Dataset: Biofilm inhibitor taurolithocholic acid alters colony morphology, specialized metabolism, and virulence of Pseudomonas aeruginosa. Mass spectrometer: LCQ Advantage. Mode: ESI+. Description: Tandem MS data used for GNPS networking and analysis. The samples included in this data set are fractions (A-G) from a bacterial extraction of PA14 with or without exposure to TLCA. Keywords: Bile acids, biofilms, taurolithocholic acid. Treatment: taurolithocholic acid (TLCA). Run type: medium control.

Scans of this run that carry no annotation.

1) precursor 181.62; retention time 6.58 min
106.86	37
120.66	57
122.97	30
135.53	11
138.94	42
148.73	81
149.76	13
152.85	37
162.74	100
163.74	54
164.96	6
166.40	13
167.37	20

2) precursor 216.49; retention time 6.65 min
86.69	6
146.74	15
159.71	25
183.90	11
193.78	3
198.52	100
201.73	9

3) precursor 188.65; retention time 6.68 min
56.74	6
132.90	18
141.49	6
146.81	11
147.55	9
157.44	2
169.72	12
170.83	100
171.83	2
188.91	17

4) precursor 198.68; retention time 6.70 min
84.58	35
112.48	14
113.68	45
120.61	3
127.86	25
128.95	12
137.66	20
144.31	46
151.74	10
161.67	20
162.74	46
166.83	36
168.75	18
169.75	7
178.86	6
180.73	97
181.98	8
184.64	7
198.82	100

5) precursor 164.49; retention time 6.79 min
58.68	9
71.73	6
102.69	4
103.66	9
104.92	22
107.72	7
117.46	20
119.46	5
120.83	11
131.47	59
132.64	52
133.62	48
137.80	4
146.01	22
146.68	14
149.69	40
150.56	100
162.87	19
164.86	36

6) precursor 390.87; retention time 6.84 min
112.57	4
148.91	100
166.64	57
258.25	2
260.02	7
260.62	13
277.60	5
278.67	77

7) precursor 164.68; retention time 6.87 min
90.11	11
104.72	30
107.54	7
131.80	6
132.55	45
133.51	100
134.79	5
136.15	14
145.25	4
149.71	53
150.46	86
154.53	4
164.80	46

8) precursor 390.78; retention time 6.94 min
111.86	1
112.67	1
148.89	100
166.61	53
258.11	1
259.46	2
260.38	17
278.63	76

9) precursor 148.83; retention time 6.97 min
116.53	100
120.69	30
124.09	16
129.75	5
134.45	44
138.15	15
138.78	5
146.69	4
148.86	62

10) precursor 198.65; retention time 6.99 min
95.71	10
96.51	11
112.60	20
113.93	27
120.07	8
120.99	27
124.74	7
134.97	7
136.82	10
140.86	21
152.23	10
152.95	20
162.70	38
165.32	69
166.76	69
179.71	32
180.91	100
183.95	69
196.67	53
198.97	11

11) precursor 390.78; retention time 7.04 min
112.72	2
148.89	100
162.56	1
166.62	53
180.90	1
257.78	2
259.78	2
260.44	22
277.61	3
278.63	74
358.96	1

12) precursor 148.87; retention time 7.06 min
72.68	8
91.06	4
101.64	12
102.62	4
104.76	8
116.59	100
120.68	15
125.39	4
130.89	21
131.64	11
133.13	5
134.37	54
138.43	4
147.20	7
148.92	71
